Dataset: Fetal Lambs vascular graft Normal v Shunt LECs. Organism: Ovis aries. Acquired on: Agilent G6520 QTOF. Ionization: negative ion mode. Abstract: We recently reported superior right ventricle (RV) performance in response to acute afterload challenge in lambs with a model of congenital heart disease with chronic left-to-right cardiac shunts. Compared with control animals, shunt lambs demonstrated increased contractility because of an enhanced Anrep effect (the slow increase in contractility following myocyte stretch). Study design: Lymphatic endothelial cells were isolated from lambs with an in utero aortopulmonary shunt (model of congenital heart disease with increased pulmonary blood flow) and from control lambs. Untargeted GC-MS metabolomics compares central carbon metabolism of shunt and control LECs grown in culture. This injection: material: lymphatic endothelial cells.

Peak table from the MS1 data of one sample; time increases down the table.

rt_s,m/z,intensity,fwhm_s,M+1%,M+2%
1963,158.919,9.4e2,31,-,-
1964,194.885,1.6e3,11,-,-
1964,202.986,1.4e3,7,-,-
1964,336.897,1.4e3,18,-,-
1964,438.853,1.2e3,22,-,-
1964,323.004,1.1e3,32,-,-
1964,208.932,9.1e2,39,-,-
1965,410.853,1.5e3,8,-,-
1965,247.055,1.2e3,13,-,-
1965,440.856,1.0e3,27,-,-
1965,434.885,8.8e2,17,-,-
1966,396.859,1.3e3,24,-,-
1966,352.851,1.0e3,54,-,-
1966,285.103,9.3e2,7,-,-
1966,174.953,8.5e2,6,-,-
1967,202.034,8.3e2,7,-,-
1967,269.246,8.3e2,29,-,-
1968,410.855,1.7e3,21,26,-
1968,233.047,1.6e3,7,-,-
1968,121.035,1.5e3,26,-,-
1968,241.218,1.1e3,38,-,-
1968,339.203,1.1e3,6,-,-
1969,319.229,1.4e3,92,-,-
1969,445.189,1.2e3,11,-,-
1969,297.152,9.2e2,48,-,-
1969,174.957,8.7e2,7,-,-
1970,304.988,1.5e3,19,-,-
1970,1176.234,9.2e2,83,-,-
1970,1036.069,8.5e2,63,-,-
1970,404.983,8.3e2,17,-,-
1971,199.170,1.5e3,41,-,-
1972,293.183,1.4e3,17,-,-
1972,194.934,1.2e3,13,-,-
1972,406.865,9.1e2,61,-,-
1973,408.859,1.3e3,7,-,-
1974,155.947,8.9e2,28,-,-
1975,187.008,9.1e2,33,-,-
1976,129.091,1.1e3,168,-,-
1976,222.027,1.1e3,50,-,-
1976,780.027,9.3e2,23,-,-
1976,173.958,9.0e2,41,-,-
1976,196.979,8.5e2,9,-,-
1977,412.842,1.4e3,10,-,-
1977,218.924,9.9e2,25,-,-
1978,866.006,1.7e3,181,-,-
1979,181.002,8.4e2,20,-,-
1981,292.891,1.4e3,58,-,-
1981,235.182,1.1e3,9,-,-
1981,361.010,1.0e3,44,-,-
1981,414.834,9.5e2,11,-,-
1981,468.897,8.2e2,6,-,-
1982,438.859,1.2e3,21,-,-
1982,285.099,9.7e2,6,-,-
1982,277.199,9.0e2,9,-,-
1983,276.947,1.7e3,329,-,-
1983,202.987,1.1e3,7,-,-
1983,484.940,8.9e2,46,-,-
1984,286.911,1.3e3,86,-,-
1984,194.934,1.1e3,26,-,-
1984,182.964,1.1e3,73,-,-
1984,174.955,9.4e2,22,-,-
1984,249.975,9.2e2,29,-,-
1985,121.039,1.2e3,9,-,-
1986,168.835,9.6e2,41,-,-
1986,138.019,8.8e2,60,-,-
1987,280.978,1.1e3,8,-,-
1988,295.227,1.0e3,53,-,-
1988,440.851,9.7e2,15,-,-
1988,220.924,9.2e2,22,-,-
1988,460.904,8.4e2,11,-,-
1989,969.004,1.2e3,73,-,-
1990,293.182,1.3e3,19,-,-
1990,1008.029,1.2e3,124,-,-
1990,247.058,1.1e3,30,-,-
1990,468.889,1.0e3,8,-,-
1990,482.932,8.1e2,10,-,-
1991,474.855,9.6e2,12,-,-
1992,196.878,1.3e3,25,-,-
1992,277.205,9.5e2,13,-,-
1993,304.986,1.7e3,28,-,-
1993,278.943,1.6e3,87,-,-
1993,218.923,1.2e3,14,-,-
1993,220.928,8.6e2,20,-,-
1994,135.971,1.5e3,45,-,-
1994,192.882,1.4e3,19,-,-
1994,187.007,1.1e3,21,-,-
1994,434.888,9.2e2,18,-,-
1995,336.895,1.2e3,27,-,-
1995,342.961,9.5e2,6,-,-
1996,339.196,1.1e3,11,-,-
1996,424.838,1.0e3,43,-,-
1996,297.152,9.3e2,21,-,-
1996,165.000,8.2e2,12,-,-
1997,243.968,1.2e3,37,-,-
1997,445.188,1.0e3,17,-,-
1998,136.872,1.0e3,35,-,-
1998,172.830,9.2e2,37,-,-
1998,241.972,8.9e2,47,-,-
1999,256.898,1.2e3,42,-,-
1999,285.098,1.1e3,22,-,-
1999,336.901,1.0e3,8,-,-
1999,474.848,9.3e2,6,-,-
2000,116.072,1.2e3,55,-,-
2002,254.901,1.8e3,19,-,-
2002,412.843,1.2e3,16,-,-
2002,484.937,8.4e2,12,-,-
2003,438.855,1.2e3,16,-,-
2003,396.856,1.2e3,27,-,-
2003,293.187,1.0e3,14,-,-
2004,339.204,8.9e2,16,-,-
2004,286.917,8.2e2,10,-,-
2005,194.886,1.6e3,21,-,-
2005,866.008,1.5e3,29,-,-
2005,121.034,1.5e3,47,-,-
2005,445.192,1.1e3,16,-,-
2005,424.847,8.2e2,7,-,-
2006,243.967,1.5e3,59,-,-
2006,280.982,1.0e3,9,-,-
2007,137.037,8.8e2,31,-,-
2008,323.010,1.0e3,23,-,-
2009,436.857,1.2e3,10,-,-
2009,434.889,9.2e2,12,-,-
2009,1031.016,8.3e2,57,-,-
2009,209.004,8.3e2,48,-,-
2010,410.855,1.6e3,62,-,-
2010,882.987,1.0e3,9,35,-
2010,218.924,9.9e2,21,-,-
2010,342.957,9.7e2,13,-,-
2010,181.003,9.2e2,11,-,-
2011,194.936,1.1e3,5,-,-
2011,482.941,1.0e3,16,-,-
2011,486.935,8.6e2,10,-,-
2011,165.005,8.2e2,7,-,-
2012,304.987,1.6e3,33,-,-
2013,277.195,9.6e2,9,-,-
2013,474.845,9.2e2,16,-,-
2015,196.876,1.3e3,6,-,-
2016,412.836,1.1e3,14,-,-
2016,486.941,8.4e2,27,-,-
2016,484.944,8.3e2,13,-,-
2017,202.987,1.2e3,10,-,-
2017,173.958,1.0e3,105,-,-
2017,222.027,8.3e2,16,-,-
2018,233.043,1.7e3,10,-,-
2018,194.888,1.4e3,13,-,-
2019,247.055,1.3e3,53,-,-
2019,194.937,1.2e3,8,-,-
2019,414.828,9.3e2,11,-,-
2019,440.853,9.2e2,18,-,-
2019,498.880,8.3e2,34,-,-
2020,406.864,1.0e3,35,-,-
2020,330.978,9.9e2,22,-,-
2020,1032.982,9.0e2,211,-,-
2020,184.962,8.7e2,61,-,-
2020,352.855,8.2e2,12,-,-
2020,230.985,8.1e2,10,-,-
2021,323.011,9.4e2,21,-,-
2022,985.005,1.1e3,9,-,-
2022,468.894,9.3e2,19,-,-
2023,192.881,1.5e3,19,-,-
2023,258.921,1.1e3,7,-,-
2024,305.216,1.5e3,17,-,-
2024,436.863,1.3e3,12,-,-
2025,196.878,1.2e3,7,-,-
2026,319.231,1.2e3,48,-,-
2026,342.962,8.8e2,25,-,-
2027,193.033,1.6e3,19,-,-
2027,438.856,1.3e3,40,29,-
2027,208.071,1.2e3,49,-,-
2027,243.965,1.1e3,11,-,-
2027,422.848,8.8e2,9,-,-
2028,177.041,1.1e3,40,-,-
2028,408.864,1.1e3,16,-,-
2028,277.201,1.0e3,39,-,-
2028,470.888,9.5e2,12,-,-
2029,280.235,1.4e3,95,-,-
2030,404.981,1.1e3,7,-,-
2030,352.851,8.8e2,17,-,-
2031,361.009,9.5e2,19,-,-
2031,181.003,8.6e2,10,-,-
2032,867.001,9.3e2,71,-,-
2032,422.840,8.5e2,9,-,-
2033,408.860,1.6e3,117,-,-
2034,424.838,8.6e2,35,-,-
2035,412.837,1.2e3,17,-,-
2035,280.983,9.5e2,10,-,-
2036,187.008,1.1e3,25,-,-
2036,269.245,1.0e3,18,-,-
2036,339.202,9.3e2,9,-,-
2037,194.885,1.7e3,8,-,-
2037,363.007,8.5e2,7,-,-
2038,420.873,8.8e2,15,-,-
2039,445.187,1.1e3,19,-,-
2040,241.216,1.1e3,59,-,-
2040,440.853,8.8e2,19,-,-
2042,293.183,1.2e3,17,-,-
2042,194.937,1.2e3,7,-,-
2042,174.956,9.1e2,22,-,-
2042,202.031,8.7e2,10,-,-
2042,295.233,8.2e2,12,-,-
